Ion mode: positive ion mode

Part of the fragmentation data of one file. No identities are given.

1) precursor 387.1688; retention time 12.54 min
Mass: 355.142; 373.152; 203.022; 185.012; 221.033; 245.106; 387.163; 167.001; 227.096; 263.116; 217.036; 356.141; 374.150; 141.023
INTENSITY: 100; 65; 65; 37; 21; 18; 13; 8; 6; 5; 5; 4; 3; 3

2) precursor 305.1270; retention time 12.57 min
Mass: 231.090; 213.080; 259.084; 84.960; 241.074; 56.965; 249.101; 195.069; 55.935; 90.948; 198.070; 72.937; 104.964; 245.107; 273.100; 227.096; 118.979; 128.963
INTENSITY: 100; 92; 38; 30; 27; 16; 14; 13; 13; 12; 11; 11; 10; 10; 8; 8; 7; 6

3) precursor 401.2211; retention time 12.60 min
Mass: 369.195; 387.205; 257.107; 401.220; 239.095; 370.202; 388.204; 351.183; 259.085; 333.178; 241.076; 275.120; 221.085
INTENSITY: 100; 70; 14; 13; 11; 5; 4; 4; 3; 3; 2; 2; 2

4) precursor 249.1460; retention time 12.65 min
Mass: 220.906; 202.895; 174.900; 192.910; 238.916; 221.033; 203.023; 84.960; 234.919; 156.890; 220.987; 81.070; 204.985; 220.044; 145.166
INTENSITY: 100; 55; 28; 27; 23; 22; 22; 20; 19; 17; 15; 14; 14; 14; 12

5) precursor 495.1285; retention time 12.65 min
Mass: 495.128; 331.103; 124.937; 401.146; 431.156; 126.953; 196.994; 227.005; 409.174; 194.979; 332.108; 224.991; 361.154
INTENSITY: 100; 7; 6; 4; 3; 3; 1; 1; 1; 1; 1; 1; 1

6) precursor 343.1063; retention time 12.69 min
Mass: 297.065; 84.960; 315.885; 241.039; 315.072; 311.075; 149.060; 279.054; 297.874; 329.902; 259.048; 102.970; 223.029; 285.875; 311.155; 311.890; 329.098; 257.880
INTENSITY: 100; 86; 29; 26; 19; 19; 16; 13; 13; 11; 8; 6; 6; 6; 5; 5; 5; 5

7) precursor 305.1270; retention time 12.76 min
Mass: 178.986; 160.976; 132.981; 150.991; 114.970; 84.960; 193.002; 291.105; 169.002; 56.965; 196.995; 165.007; 86.974; 273.098; 146.995; 139.134; 90.975; 140.141
INTENSITY: 100; 78; 36; 36; 25; 20; 13; 8; 6; 5; 5; 5; 4; 3; 3; 3; 3; 3

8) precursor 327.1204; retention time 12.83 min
Mass: 98.984; 174.992; 251.003; 248.900; 84.960; 192.911; 174.900; 269.902; 125.057
INTENSITY: 100; 29; 4; 4; 3; 3; 3; 2; 2

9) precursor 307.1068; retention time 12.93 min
Mass: 307.107; 232.930; 239.163; 249.181; 84.959; 90.977; 250.938; 233.106; 216.904; 246.947; 275.163; 260.894; 214.914; 279.108; 229.058; 178.902; 181.956
INTENSITY: 100; 6; 6; 6; 5; 4; 4; 4; 2; 2; 1; 1; 1; 1; 1; 1; 1

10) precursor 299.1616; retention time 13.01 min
Mass: 299.161; 285.137; 243.098; 267.127; 84.959; 165.048; 187.036; 270.908; 285.027
INTENSITY: 100; 7; 3; 1; 1; 1; 1; 1; 1

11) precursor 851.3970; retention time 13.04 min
Mass: 437.193; 438.196
INTENSITY: 100; 11

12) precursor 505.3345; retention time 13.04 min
Mass: 505.335; 437.193; 438.198; 119.086; 491.143; 83.049; 473.141; 236.957; 415.668
INTENSITY: 100; 14; 2; 1; 1; 1; 1; 1; 1

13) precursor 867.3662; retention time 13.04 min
Mass: 453.167; 454.168
INTENSITY: 100; 11

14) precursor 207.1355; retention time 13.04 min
Mass: 98.960; 160.960; 142.949; 207.137; 178.956; 192.971; 84.960; 146.968; 164.978; 165.008; 161.962; 174.974; 193.973; 99.961; 128.957; 146.995; 161.010; 177.957
INTENSITY: 100; 97; 51; 50; 46; 40; 35; 23; 20; 14; 14; 13; 11; 11; 9; 9; 9; 8

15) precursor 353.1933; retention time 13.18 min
Mass: 340.068; 183.912
INTENSITY: 100; 98

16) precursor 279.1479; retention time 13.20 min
Mass: 233.104; 232.928; 215.055; 215.095; 251.113; 177.005; 174.990; 250.939; 158.995; 219.127; 237.140; 158.928; 247.120; 252.075; 173.010; 84.960; 203.021; 197.085
INTENSITY: 100; 32; 27; 26; 21; 16; 16; 15; 14; 14; 14; 10; 10; 9; 8; 8; 7; 7

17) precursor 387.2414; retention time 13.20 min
Mass: 233.106; 251.116; 215.095; 373.228; 247.121; 197.085; 234.109; 355.226; 369.198; 265.134; 56.965; 229.111
INTENSITY: 100; 30; 29; 18; 11; 7; 4; 4; 3; 3; 3; 2

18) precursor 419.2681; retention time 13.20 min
Mass: 233.106; 373.226; 215.095; 251.116; 391.238; 247.122; 355.216; 197.084; 387.243; 234.110; 374.231; 265.132; 405.251
INTENSITY: 100; 35; 31; 29; 12; 10; 9; 8; 6; 5; 3; 2; 2

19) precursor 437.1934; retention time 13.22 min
Mass: 437.193; 303.120
INTENSITY: 100; 4

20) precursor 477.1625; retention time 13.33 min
Mass: 409.174; 410.178
INTENSITY: 100; 7

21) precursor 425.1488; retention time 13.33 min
Mass: 425.147; 393.202; 411.210; 357.149; 90.976; 220.934; 240.231; 411.094; 57.070; 288.920; 417.212
INTENSITY: 100; 5; 3; 1; 1; 1; 1; 1; 1; 1; 1

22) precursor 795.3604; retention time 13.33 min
Mass: 409.174; 410.177
INTENSITY: 100; 9

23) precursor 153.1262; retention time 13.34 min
Mass: 113.019; 141.013; 106.943; 108.959; 60.081; 127.034; 99.003; 123.003; 95.008; 122.975; 124.953; 80.993; 120.960; 90.903; 140.942; 136.954
INTENSITY: 100; 57; 21; 20; 20; 12; 9; 9; 7; 5; 3; 3; 3; 3; 2; 2

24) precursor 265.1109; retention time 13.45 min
Mass: 251.095; 56.965; 71.952; 265.111; 233.083; 207.106; 220.997; 239.095; 84.960; 72.960; 232.925; 236.958; 221.083; 202.984; 137.026; 209.115; 57.070; 70.980
INTENSITY: 100; 61; 29; 14; 12; 9; 9; 9; 7; 7; 4; 4; 4; 4; 4; 4; 3; 3

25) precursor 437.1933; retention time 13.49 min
Mass: 437.193; 303.119
INTENSITY: 100; 2

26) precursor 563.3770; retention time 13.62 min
Mass: 563.376; 204.088; 504.102; 140.144
INTENSITY: 100; 1; 1; 1

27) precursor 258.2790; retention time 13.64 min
Mass: 258.278; 212.946; 84.960; 230.957; 58.065; 194.936; 245.061; 227.076; 174.925; 162.187
INTENSITY: 100; 50; 24; 23; 18; 9; 5; 5; 4; 4

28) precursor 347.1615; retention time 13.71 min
Mass: 315.184; 84.960; 297.173; 333.198; 279.162; 102.970; 83.086; 316.187; 329.203; 69.070; 301.166; 57.070; 311.187
INTENSITY: 100; 81; 47; 31; 29; 10; 6; 6; 4; 4; 3; 2; 2

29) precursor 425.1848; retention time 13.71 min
Mass: 375.147; 393.158; 84.960; 337.096; 411.169; 347.155; 295.086; 394.162; 376.152; 259.168; 355.107; 277.073; 407.172; 365.165; 425.190; 335.151; 203.107; 281.035
INTENSITY: 100; 94; 39; 27; 24; 18; 13; 9; 8; 7; 7; 6; 6; 5; 5; 5; 5; 4

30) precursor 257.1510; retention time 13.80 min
Mass: 257.154; 210.952; 242.928; 84.959; 227.078; 228.958; 132.902; 243.070; 214.933; 200.920; 192.938; 216.913; 214.107; 201.943; 186.938; 53.051; 133.104
INTENSITY: 100; 98; 89; 62; 33; 32; 16; 14; 14; 14; 14; 10; 10; 9; 9; 8; 8

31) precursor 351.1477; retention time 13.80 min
Mass: 337.131; 84.960; 204.087; 319.122; 338.138; 102.970; 218.868; 322.921; 88.952
INTENSITY: 100; 73; 20; 10; 7; 6; 3; 3; 3

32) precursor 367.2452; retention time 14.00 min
Mass: 367.247; 335.221; 204.087; 335.146; 90.976; 172.116; 205.092; 89.043; 165.050; 84.959; 100.074; 83.079; 166.966
INTENSITY: 100; 20; 9; 2; 2; 1; 1; 1; 1; 1; 1; 1; 1

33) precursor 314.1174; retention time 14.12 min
Mass: 254.114; 300.062; 56.965; 272.122; 55.935; 253.111; 71.952; 301.064; 84.960; 268.140; 236.104; 72.937; 282.103; 90.948; 268.084; 165.972; 284.030; 71.929
INTENSITY: 100; 40; 32; 23; 21; 19; 13; 12; 11; 11; 10; 10; 9; 9; 8; 8; 8; 7

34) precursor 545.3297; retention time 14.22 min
Mass: 545.329; 357.188
INTENSITY: 100; 1

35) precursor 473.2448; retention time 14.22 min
Mass: 473.244; 343.124; 455.285; 398.269; 420.275; 71.084; 197.129
INTENSITY: 100; 2; 2; 1; 1; 1; 1

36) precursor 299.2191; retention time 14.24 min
Mass: 299.219
INTENSITY: 100

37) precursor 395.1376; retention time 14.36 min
Mass: 297.064; 363.111; 253.074; 279.054; 381.121; 235.064; 271.085; 311.079; 131.038; 149.048; 197.012; 179.001; 261.044; 293.069; 364.113; 298.066; 84.960; 267.090
INTENSITY: 100; 85; 70; 56; 30; 27; 17; 13; 11; 10; 9; 7; 6; 6; 5; 5; 4; 4

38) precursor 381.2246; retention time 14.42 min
Mass: 381.223; 349.182; 349.320; 226.288; 109.100
INTENSITY: 100; 3; 2; 2; 1

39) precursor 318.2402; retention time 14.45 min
Mass: 318.240
INTENSITY: 100

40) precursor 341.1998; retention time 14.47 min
Mass: 327.184; 309.174; 328.187
INTENSITY: 100; 25; 9

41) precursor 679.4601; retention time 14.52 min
Mass: 679.453; 539.265; 481.262
INTENSITY: 100; 1; 1

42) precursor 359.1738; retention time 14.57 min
Mass: 257.142; 275.152; 359.170; 313.166; 239.132; 271.157; 289.169; 331.177; 112.991; 131.001; 149.012; 293.163; 56.965; 327.200; 258.145; 345.197; 177.007; 276.156
INTENSITY: 100; 90; 30; 26; 16; 11; 10; 7; 6; 5; 4; 3; 3; 3; 3; 3; 2; 2

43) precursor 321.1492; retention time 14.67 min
Mass: 321.150; 247.120; 146.981; 261.138; 265.132; 173.077; 275.112; 84.960; 293.129; 229.111; 184.888; 261.923; 65.979; 221.053; 107.915
INTENSITY: 100; 8; 8; 7; 7; 6; 5; 3; 3; 3; 2; 2; 2; 2; 2

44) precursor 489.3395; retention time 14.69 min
Mass: 489.340
INTENSITY: 100

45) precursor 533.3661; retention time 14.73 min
Mass: 533.366
INTENSITY: 100

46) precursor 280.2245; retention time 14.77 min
Mass: 280.224; 95.085; 245.225; 202.895; 220.906; 263.237; 109.101; 81.070; 234.924; 83.085; 233.930; 84.959; 97.101; 69.070; 143.881; 133.100; 265.940; 251.937
INTENSITY: 100; 2; 2; 2; 2; 1; 1; 1; 1; 1; 1; 1; 1; 1; 1; 1; 1; 1

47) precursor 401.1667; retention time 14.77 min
Mass: 373.134; 391.146; 343.131; 355.117; 387.155; 337.120; 80.947; 374.142; 392.152
INTENSITY: 100; 96; 45; 16; 14; 12; 10; 7; 7

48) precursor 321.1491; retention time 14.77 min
Mass: 321.152; 247.123; 265.131; 173.081; 275.121; 293.129; 84.959; 229.109; 204.999; 229.968; 90.977; 178.853
INTENSITY: 100; 10; 6; 5; 5; 4; 4; 4; 4; 4; 3; 3

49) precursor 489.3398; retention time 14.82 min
Mass: 489.339
INTENSITY: 100

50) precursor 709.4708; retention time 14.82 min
Mass: 709.469
INTENSITY: 100

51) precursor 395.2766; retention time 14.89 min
Mass: 363.249
INTENSITY: 100

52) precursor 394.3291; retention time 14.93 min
Mass: 394.328
INTENSITY: 100

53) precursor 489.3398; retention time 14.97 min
Mass: 489.340
INTENSITY: 100

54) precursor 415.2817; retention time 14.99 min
Mass: 123.024; 387.152; 405.160; 319.074; 357.149
INTENSITY: 100; 23; 19; 16; 11

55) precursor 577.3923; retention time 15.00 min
Mass: 577.392
INTENSITY: 100

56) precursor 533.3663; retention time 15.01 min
Mass: 533.366
INTENSITY: 100

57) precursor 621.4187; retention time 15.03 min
Mass: 621.419
INTENSITY: 100

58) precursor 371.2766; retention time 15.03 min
Mass: 371.275; 371.163
INTENSITY: 100; 10

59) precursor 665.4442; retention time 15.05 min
Mass: 665.444
INTENSITY: 100

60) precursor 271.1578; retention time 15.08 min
Mass: 257.142; 239.131; 56.965; 224.967; 258.145; 84.960; 225.221
INTENSITY: 100; 13; 5; 4; 4; 4; 2

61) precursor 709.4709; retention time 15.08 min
Mass: 709.470
INTENSITY: 100

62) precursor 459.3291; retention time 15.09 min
Mass: 459.329; 323.160
INTENSITY: 100; 1

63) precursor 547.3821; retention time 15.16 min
Mass: 547.381
INTENSITY: 100

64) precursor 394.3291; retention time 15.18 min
Mass: 394.328
INTENSITY: 100

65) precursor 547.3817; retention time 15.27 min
Mass: 547.381; 505.228; 120.966; 164.008; 407.257; 385.273; 357.147; 519.105; 415.074
INTENSITY: 100; 2; 1; 1; 1; 1; 1; 1; 1

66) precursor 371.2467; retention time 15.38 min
Mass: 339.220; 357.230; 321.209; 353.235; 340.227; 322.213; 358.234
INTENSITY: 100; 85; 71; 7; 6; 5; 5

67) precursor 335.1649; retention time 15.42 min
Mass: 204.088; 303.139
INTENSITY: 100; 92

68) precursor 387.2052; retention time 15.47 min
Mass: 285.173; 303.184; 387.202; 267.163; 341.193; 299.189; 317.199; 286.177; 131.001; 91.054; 67.054; 93.070; 81.070; 359.197; 95.085; 323.241; 112.991; 149.012
INTENSITY: 100; 43; 20; 18; 17; 10; 5; 5; 4; 3; 3; 3; 3; 3; 3; 3; 3; 3

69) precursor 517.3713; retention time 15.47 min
Mass: 517.371
INTENSITY: 100

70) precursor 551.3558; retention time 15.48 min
Mass: 551.355; 164.008; 120.966; 509.228; 411.250; 465.247; 463.222; 127.037; 171.063; 103.039; 199.094; 111.042; 155.068; 287.147; 215.089; 425.217; 389.274; 303.143
INTENSITY: 100; 7; 7; 5; 5; 2; 2; 2; 2; 1; 1; 1; 1; 1; 1; 1; 1; 1

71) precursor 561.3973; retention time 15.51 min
Mass: 561.396
INTENSITY: 100

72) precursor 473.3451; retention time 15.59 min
Mass: 473.345; 337.181; 60.081
INTENSITY: 100; 1; 1

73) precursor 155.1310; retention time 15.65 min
Mass: 113.019; 106.943; 108.959; 60.081; 141.014; 122.975; 127.034; 123.004; 120.959; 99.003; 124.954; 136.954; 118.942; 108.990; 95.008; 93.935; 127.002; 90.948
INTENSITY: 100; 62; 61; 59; 54; 16; 14; 10; 10; 9; 9; 7; 6; 5; 5; 4; 4; 4

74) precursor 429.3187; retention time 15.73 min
Mass: 429.318
INTENSITY: 100
